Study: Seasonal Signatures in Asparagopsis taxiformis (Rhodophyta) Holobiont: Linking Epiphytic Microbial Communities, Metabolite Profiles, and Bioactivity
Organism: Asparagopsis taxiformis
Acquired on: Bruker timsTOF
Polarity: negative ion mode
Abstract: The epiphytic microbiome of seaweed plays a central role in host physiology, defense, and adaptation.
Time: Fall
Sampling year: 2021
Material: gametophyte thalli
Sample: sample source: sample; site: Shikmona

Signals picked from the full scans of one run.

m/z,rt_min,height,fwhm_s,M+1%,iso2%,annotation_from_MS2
120.9107,0.52,4.8e3,16,-,-,
318.7411,0.52,4.1e3,7,-,-,
444.6764,0.52,4.0e3,7,-,-,
228.8328,0.55,2.2e4,13,-,-,
284.8637,0.55,1.4e4,7,-,-,
230.8310,0.55,1.3e4,11,-,-,
282.8655,0.55,1.2e4,11,-,-,
140.9192,0.55,1.1e4,13,-,-,
142.9171,0.55,1.0e4,13,-,-,
116.9285,0.55,9.4e3,11,-,-,
522.5863,0.55,8.8e3,7,-,-,
334.7258,0.55,8.1e3,9,-,-,
520.5888,0.55,7.1e3,7,-,-,
332.7280,0.55,6.6e3,9,-,-,
302.7886,0.55,4.7e3,10,-,-,
118.9129,0.55,4.6e3,12,-,-,
440.6635,0.55,4.2e3,5,-,-,
440.8248,0.55,3.7e3,9,-,-,
126.9049,0.58,2.6e6,9,-,-,
380.7138,0.58,5.4e5,16,-,-,
390.7504,0.58,3.6e4,12,-,-,
271.8440,0.58,2.9e4,7,-,-,
330.8521,0.58,2.1e4,7,-,-,
392.7486,0.58,1.8e4,10,-,-,
368.7966,0.58,1.4e4,6,-,-,
247.9790,0.58,1.3e4,7,-,-,
228.8132,0.58,1.3e4,7,-,-,
370.7946,0.58,1.2e4,6,-,-,
381.8163,0.58,8.3e3,11,-,-,
254.8179,0.58,6.3e3,7,-,-,
244.8751,0.58,6.1e3,7,-,-,
416.7825,0.61,6.7e3,9,-,-,
375.8912,0.61,5.9e3,9,-,-,
202.8359,0.64,8.0e3,15,-,-,
312.8225,0.64,4.4e3,19,-,-,
200.8378,0.66,1.6e4,17,-,-,
198.8400,0.66,8.5e3,15,-,-,
276.7992,0.69,4.7e4,19,-,-,
337.7401,0.69,7.1e3,11,-,-,
402.6612,0.69,3.9e3,9,-,-,
188.9052,0.71,1.2e4,22,-,-,
438.6496,0.71,7.8e3,12,-,-,
226.8308,0.76,3.1e4,23,-,-,
232.8464,0.76,7.2e3,21,-,-,
390.6617,0.76,5.4e3,15,-,-,
227.8304,0.78,4.2e3,19,-,-,
342.6751,0.78,3.7e3,18,-,-,
228.8505,0.82,6.9e3,20,-,-,
214.8937,0.84,1.9e4,18,-,-,
230.8484,0.84,1.4e4,22,-,-,
212.8959,0.84,1.3e4,18,-,-,
230.8111,0.89,1.3e4,35,-,-,
258.8434,0.91,1.0e5,34,5,-,
256.8455,0.91,5.0e4,35,6,-,
217.0032,1.72,7.2e3,143,-,-,
228.8732,3.14,4.2e3,59,-,-,
230.8708,3.16,5.5e3,61,-,-,
118.9124,3.85,4.4e3,69,-,-,
272.8229,3.87,3.8e4,31,6,-,
274.8209,3.91,8.1e4,29,6,52,
120.9107,3.93,4.4e3,44,-,-,
420.1873,4.29,3.7e3,7,-,-,
284.7732,4.55,7.5e3,16,-,-,
280.7782,4.55,3.9e3,13,-,-,
282.7756,4.56,8.6e3,17,-,-,
184.8229,4.58,2.1e4,138,-,-,
182.8250,4.65,4.0e4,158,-,-,
180.8271,4.69,2.2e4,162,-,-,
116.8934,4.84,7.1e3,21,-,-,
209.1548,4.87,1.5e4,10,14,-,
114.8956,4.87,4.9e3,21,-,-,
328.7232,4.89,1.1e5,18,4,48,
326.7253,4.89,8.9e4,18,4,-,
324.7276,4.89,2.8e4,18,-,-,
253.1449,4.89,1.2e4,12,16,-,
332.7186,4.89,9.6e3,19,-,-,
344.7806,5.02,3.8e3,83,-,-,
181.1347,5.05,1.1e5,10,11,-,
284.7345,5.07,3.6e3,57,-,-,
374.8355,5.12,4.7e3,10,-,-,
138.9401,5.17,5.2e3,9,-,-,
140.9380,5.17,5.1e3,11,-,-,
180.8422,5.22,1.5e4,91,-,-,
269.2125,5.22,1.1e4,18,19,-,
472.6076,5.22,4.5e3,31,-,-,
226.8349,5.25,3.1e4,31,-,-,
178.8443,5.25,1.5e4,94,-,-,
310.7573,5.25,7.3e3,33,-,-,
604.5110,5.25,7.2e3,29,-,-,
620.5235,5.25,6.9e3,28,-,-,
160.8430,5.28,4.5e5,41,-,-,
158.8451,5.28,2.3e5,41,-,-,
228.8330,5.28,6.1e4,31,4,46,
420.6757,5.28,7.2e3,38,-,-,
390.6834,5.28,6.1e3,31,-,-,
618.5259,5.28,5.0e3,28,-,-,
762.3652,5.28,4.1e3,26,-,-,
766.3609,5.28,3.9e3,29,-,-,
470.6094,5.28,3.9e3,29,-,-,
240.0789,5.28,3.7e3,32,-,-,
372.6726,5.30,6.7e5,37,3,66,
370.6747,5.30,4.5e5,36,3,-,
162.8410,5.30,2.1e5,41,-,-,
368.6768,5.30,1.1e5,37,3,-,
112.9857,5.30,1.5e4,56,-,-,
602.5132,5.30,9.4e3,30,-,-,
416.6801,5.30,7.8e3,37,-,-,
600.5152,5.30,7.6e3,28,-,-,
492.5944,5.30,6.1e3,10,-,-,
494.5920,5.30,5.7e3,10,-,-,
622.5214,5.30,5.5e3,28,-,-,
764.3632,5.30,5.3e3,24,-,-,
448.6037,5.30,4.8e3,6,-,-,
392.6815,5.30,4.8e3,32,-,-,
450.6016,5.30,4.3e3,10,-,-,
317.2163,5.30,4.1e3,14,-,-,
274.8212,5.30,4.0e3,49,-,-,
452.5993,5.30,3.7e3,22,-,-,
376.6686,5.33,1.1e5,37,3,-,
418.6777,5.33,1.0e4,41,-,-,
308.7593,5.33,7.7e3,31,-,-,
430.6957,5.33,4.4e3,34,-,-,
462.5843,5.36,5.5e4,8,6,19,
506.5743,5.36,5.5e4,8,7,20,
239.0778,5.36,2.2e4,32,-,-,
454.5934,5.36,1.4e4,10,-,-,
498.5827,5.36,1.3e4,8,-,-,
432.6936,5.36,6.2e3,38,-,-,
894.2682,5.36,5.5e3,8,-,-,
606.4859,5.36,4.6e3,11,-,-,
896.2667,5.36,4.6e3,8,-,-,
502.5783,5.39,1.2e5,8,7,100,
458.5884,5.39,1.2e5,8,5,101,
500.5802,5.39,6.1e4,8,6,-,
456.5905,5.39,6.1e4,8,6,-,
388.6855,5.39,4.3e3,31,-,-,
418.1998,5.42,2.0e4,9,26,-,
426.6652,5.42,8.3e3,9,-,-,
428.6630,5.42,5.8e3,9,-,-,
424.6678,5.42,5.3e3,9,-,-,
434.6914,5.42,4.7e3,39,-,-,
470.6553,5.42,4.6e3,9,-,-,
333.2108,5.44,6.9e4,10,21,5,C17H33O4S-
157.1234,5.46,6.7e3,7,-,-,
293.1762,5.48,1.0e5,6,21,3,C17H25O4-
236.1056,5.48,3.4e4,6,15,-,
221.1549,5.48,2.1e4,6,14,-,
375.1003,5.48,5.4e3,6,-,-,
373.1019,5.48,5.0e3,8,-,-,
309.1712,5.56,5.0e3,13,-,-,
277.1811,5.58,1.2e4,6,19,-,
442.6600,5.66,3.8e3,10,-,-,
625.5998,5.70,4.5e3,17,-,-,
510.7334,5.72,1.9e4,8,38,101,
626.5964,5.72,1.2e4,18,37,102,
514.7293,5.72,7.9e3,8,-,-,
508.7359,5.72,6.3e3,8,-,-,
630.5923,5.72,5.6e3,19,-,-,
239.1291,5.72,5.0e3,7,-,-,
195.1391,5.72,3.7e3,8,-,-,
624.5982,5.74,6.3e3,19,-,-,
509.7371,5.74,5.1e3,8,-,-,
172.9432,5.79,5.4e3,7,-,-,
170.9452,5.81,5.3e3,7,-,-,
410.7373,5.84,6.7e3,7,-,-,
408.7396,5.86,6.1e3,8,-,-,
562.7017,5.88,4.8e3,10,-,-,
564.6992,5.89,3.8e3,7,-,-,
167.1078,5.97,7.8e3,6,-,-,
446.8386,5.99,5.3e4,6,24,58,
444.8406,5.99,2.5e4,6,-,-,
445.8426,5.99,1.8e4,6,-,-,
443.8439,5.99,6.8e3,6,-,-,
138.9402,5.99,4.9e3,9,-,-,
140.9380,5.99,4.3e3,9,-,-,
496.1103,6.02,2.1e4,6,27,100,
195.1392,6.02,1.7e4,6,14,-,
578.0348,6.02,1.0e4,9,23,51,
297.2438,6.02,8.0e3,25,-,-,
576.0367,6.02,5.8e3,8,-,-,
239.1292,6.02,5.3e3,8,-,-,
612.5994,6.02,4.1e3,12,-,-,
171.1392,6.04,5.9e3,6,-,-,
610.6011,6.04,4.8e3,12,-,-,
361.2418,6.10,5.3e4,14,24,5,
218.9313,6.12,4.3e4,7,7,-,
276.7994,6.14,8.9e3,68,-,-,
194.0827,6.14,3.7e3,5,-,-,
277.1810,6.16,2.3e5,7,18,2,
230.8113,6.18,8.2e3,184,-,-,
228.8133,6.20,8.1e3,187,-,-,
206.1552,6.23,5.0e3,7,-,-,
460.8541,6.25,7.7e3,7,-,-,
458.8562,6.25,4.2e3,6,-,-,
326.9063,6.27,1.6e4,10,11,46,
235.1214,6.27,1.6e4,6,-,-,
221.1547,6.27,1.2e4,6,-,-,
324.9084,6.27,7.8e3,9,-,-,
374.1156,6.27,4.1e3,6,-,-,
292.1920,6.29,5.4e3,7,-,-,
352.2125,6.29,3.7e3,5,-,-,
524.7492,6.31,1.0e4,8,41,102,
624.4966,6.31,4.4e3,8,-,-,
223.0283,6.35,5.3e3,7,-,-,
228.9320,6.45,5.9e3,89,-,-,
138.9402,6.59,9.9e4,8,-,-,
124.9244,6.59,9.9e4,8,-,-,
140.9381,6.59,9.6e4,8,-,-,
126.9222,6.59,8.4e4,8,-,-,
446.7096,6.59,4.2e4,8,-,-,
386.6884,6.59,3.6e4,8,-,-,
432.6938,6.59,3.4e4,8,-,-,
444.7116,6.59,2.7e4,8,-,-,
448.7076,6.59,2.7e4,8,-,-,
388.6866,6.59,2.5e4,8,-,-,
430.6960,6.59,2.4e4,8,-,-,
384.6905,6.59,2.3e4,8,-,-,
434.6919,6.59,2.1e4,8,-,-,
450.7058,6.59,6.8e3,8,-,-,
442.7139,6.59,6.7e3,8,-,-,
390.6845,6.59,6.4e3,8,-,-,
436.6894,6.59,6.0e3,8,-,-,
382.6926,6.59,5.5e3,8,-,-,
466.6146,6.62,9.3e3,10,-,-,
468.6126,6.62,9.3e3,10,-,-,
470.6106,6.62,5.2e3,10,-,-,
464.6163,6.62,5.1e3,10,-,-,
274.8212,6.62,4.9e3,12,-,-,
428.6979,6.62,4.9e3,8,-,-,
276.8195,6.62,4.2e3,13,-,-,
326.9241,6.62,3.7e3,16,-,-,
445.1868,6.65,2.5e4,7,26,-,
328.9220,6.65,7.7e3,16,-,-,
480.9707,6.65,4.6e3,7,-,-,
389.2732,6.65,4.1e3,12,-,-,
330.9199,6.65,3.7e3,16,-,-,
418.6609,6.67,3.5e4,67,4,102,
216.8330,6.67,2.7e4,32,-,-,
214.8352,6.67,1.5e4,36,-,-,
544.9670,6.67,1.4e4,7,-,-,
218.8311,6.67,1.3e4,57,-,-,
416.6628,6.67,1.3e4,67,-,-,
206.9500,6.67,4.9e3,89,-,-,
504.5930,6.67,3.7e3,8,-,-,
240.7519,6.70,6.1e4,8,-,-,
238.7540,6.70,5.9e4,8,-,-,
586.5185,6.70,2.8e4,8,-,-,
424.6679,6.70,2.3e4,8,-,-,
236.7561,6.70,2.1e4,8,-,-,
584.5207,6.70,2.1e4,8,-,-,
242.7497,6.70,2.1e4,8,-,-,
588.5165,6.70,2.0e4,8,-,-,
426.6657,6.70,1.3e4,8,-,-,
344.7593,6.70,1.0e4,8,-,-,
346.7572,6.70,1.0e4,8,-,-,
582.5227,6.70,9.7e3,6,-,-,
590.5146,6.70,9.2e3,6,-,-,
442.6786,6.70,5.1e3,8,-,-,
122.9676,6.70,4.6e3,88,-,-,
297.1535,6.70,4.5e3,9,-,-,
428.6633,6.70,4.0e3,6,-,-,
342.7616,6.70,3.9e3,8,-,-,
422.6572,6.73,1.4e4,59,-,-,
265.1481,6.73,5.0e3,6,-,-,
282.8437,6.77,4.4e3,7,-,-,
512.6839,6.79,4.1e4,7,10,67,
510.6860,6.79,2.6e4,7,-,-,
416.7439,6.79,7.8e3,7,-,-,
418.7418,6.79,7.0e3,7,-,-,
508.6880,6.79,7.0e3,7,-,-,
269.2127,6.79,6.8e3,9,-,-,
516.6805,6.79,6.6e3,7,-,-,
291.1998,6.79,4.9e3,12,-,-,
211.1340,6.81,9.7e4,6,14,-,C12H19O3-
167.1441,6.81,2.7e4,7,13,-,
154.0636,6.81,1.9e4,6,-,-,
558.6720,6.81,5.1e3,7,-,-,
560.6697,6.81,5.0e3,7,-,-,
292.7644,6.84,5.8e3,52,-,-,
317.2156,6.86,4.4e4,9,20,-,C17H33O3S-
373.1183,6.86,8.6e3,8,25,-,
371.1202,6.86,8.5e3,8,-,-,
294.7623,6.86,5.9e3,50,-,-,
351.1363,6.86,5.4e3,6,-,-,
349.1389,6.86,5.0e3,6,-,-,
286.8384,6.90,2.4e4,6,-,-,
288.8364,6.90,1.2e4,6,-,-,
284.8407,6.90,1.1e4,7,-,-,
258.8434,6.90,8.5e3,9,-,-,
594.9633,6.90,5.3e3,7,-,-,
256.8455,6.90,4.1e3,7,-,-,
260.8416,6.92,4.7e3,9,-,-,
311.1687,6.94,1.5e4,11,17,-,
238.7536,6.96,4.1e4,6,-,-,
240.7516,6.96,3.9e4,7,-,-,
286.7399,6.96,1.7e4,60,-,-,
236.7555,6.96,1.3e4,8,-,-,
380.7141,6.96,1.3e4,12,-,-,
242.7496,6.96,1.2e4,8,-,-,
582.5054,6.96,5.6e3,6,-,-,
206.8313,6.96,5.3e3,65,-,-,
666.4263,6.96,4.6e3,6,-,-,
664.4288,6.96,4.5e3,6,-,-,
332.7280,6.98,1.1e4,28,-,-,
288.7378,6.98,8.5e3,54,-,-,
504.5761,6.98,5.1e3,6,-,-,
208.8292,6.98,5.1e3,68,-,-,
502.5785,6.98,5.0e3,7,-,-,
212.8380,6.98,3.7e3,41,-,-,
334.7260,7.00,1.1e4,30,-,-,
284.7418,7.00,9.1e3,54,-,-,
466.6471,7.02,1.4e4,30,-,-,
464.6494,7.02,6.4e3,30,-,-,
468.6451,7.02,6.3e3,27,-,-,
344.8280,7.04,3.7e4,7,7,-,
199.1704,7.04,2.5e4,7,12,-,
305.2156,7.04,3.9e3,10,-,-,
470.7248,7.10,1.1e4,8,-,-,
182.8250,7.12,3.4e4,7,-,-,
180.8272,7.12,1.9e4,7,-,-,
184.8229,7.12,1.8e4,7,-,-,
180.8423,7.12,1.7e4,5,-,-,
178.8443,7.12,1.7e4,6,-,-,
325.1846,7.20,1.8e4,10,26,-,
419.3526,7.23,3.9e3,5,-,-,
343.1917,7.25,7.8e3,7,-,-,
421.2264,7.27,2.7e4,5,22,-,
750.8822,7.36,3.9e3,10,-,-,
276.7996,7.37,5.5e3,52,-,-,
283.2282,7.39,4.2e3,9,-,-,
225.1861,7.41,4.5e3,6,-,-,
419.3531,7.43,7.1e3,6,-,-,
339.2004,7.44,2.8e4,10,21,6,
206.9502,7.44,4.8e3,66,-,-,
213.1863,7.50,8.9e3,8,-,-,
337.2055,7.54,4.9e3,6,-,-,
188.9395,7.55,1.0e4,69,-,-,
280.8282,7.55,6.0e3,11,-,-,
228.9322,7.55,5.6e3,57,-,-,
313.2388,7.57,3.6e3,28,-,-,
343.1914,7.59,2.4e4,6,21,-,
116.9286,7.61,2.1e4,51,-,-,
401.1497,7.61,8.6e3,9,16,-,
379.1678,7.61,5.5e3,9,-,-,
399.1515,7.63,9.0e3,8,-,-,
377.1695,7.63,5.4e3,9,-,-,
345.2472,7.65,5.3e4,9,22,5,
297.2440,7.69,1.6e4,8,17,-,
473.2827,7.69,1.2e4,6,-,-,
381.2320,7.69,3.7e3,5,-,-,
491.3381,7.74,8.4e3,5,36,-,
421.1022,7.74,7.0e3,5,24,83,
299.2020,7.76,1.1e4,8,23,-,
289.0101,7.80,4.1e3,6,-,-,
331.2317,7.82,9.1e3,7,24,-,
359.2629,7.82,4.1e3,10,-,-,
239.2021,7.87,1.1e4,7,-,-,
233.1549,7.87,1.0e4,7,-,-,
255.2333,7.90,8.3e4,14,18,-,
119.0351,7.97,7.2e3,12,-,-,
227.2019,7.99,6.9e5,8,15,1,
351.7806,8.01,6.0e3,6,-,-,
353.7778,8.03,5.9e3,6,-,-,
557.4971,8.03,3.8e3,7,-,-,
253.2173,8.05,1.3e4,8,20,-,
687.5780,8.07,7.6e3,10,56,21,
433.1218,8.07,6.1e3,6,-,-,
411.1403,8.07,5.6e3,6,-,-,
172.9105,8.07,5.4e3,11,-,-,
250.1454,8.09,1.0e4,7,-,-,
277.2178,8.09,6.3e3,8,-,-,
796.8692,8.13,6.8e3,9,29,49,
431.6884,8.17,5.3e3,5,-,-,
429.6912,8.17,3.7e3,4,-,-,
269.2853,8.26,9.3e3,5,-,-,
205.1599,8.29,1.9e5,7,16,-,
281.2488,8.31,2.1e4,14,23,-,
253.2175,8.33,1.9e5,7,18,-,
291.1967,8.36,1.9e4,5,19,-,
561.2253,8.36,7.2e3,5,-,-,
563.2236,8.36,7.1e3,5,-,-,
413.0523,8.41,5.6e3,7,-,-,
379.2757,8.43,9.6e3,5,28,-,
798.9088,8.43,4.0e3,10,-,-,
431.6886,8.46,3.6e4,5,-,-,
429.6910,8.46,2.5e4,5,-,-,
433.6867,8.46,2.4e4,5,-,-,
405.2684,8.46,1.8e4,5,24,-,
427.6930,8.46,6.0e3,7,-,-,
435.6846,8.46,5.1e3,7,-,-,
241.2175,8.48,1.8e5,8,16,2,
353.3061,8.53,4.0e4,8,24,5,
279.2332,8.55,5.4e4,6,22,-,
301.2174,8.55,6.5e3,12,-,-,
451.3238,8.57,5.1e3,5,-,-,
433.3320,8.59,3.9e3,7,-,-,
429.2470,8.63,4.0e3,73,-,-,
126.9050,8.65,5.7e5,261,-,-,
768.8470,8.65,1.3e4,7,21,77,
403.2515,8.65,9.5e3,5,-,-,
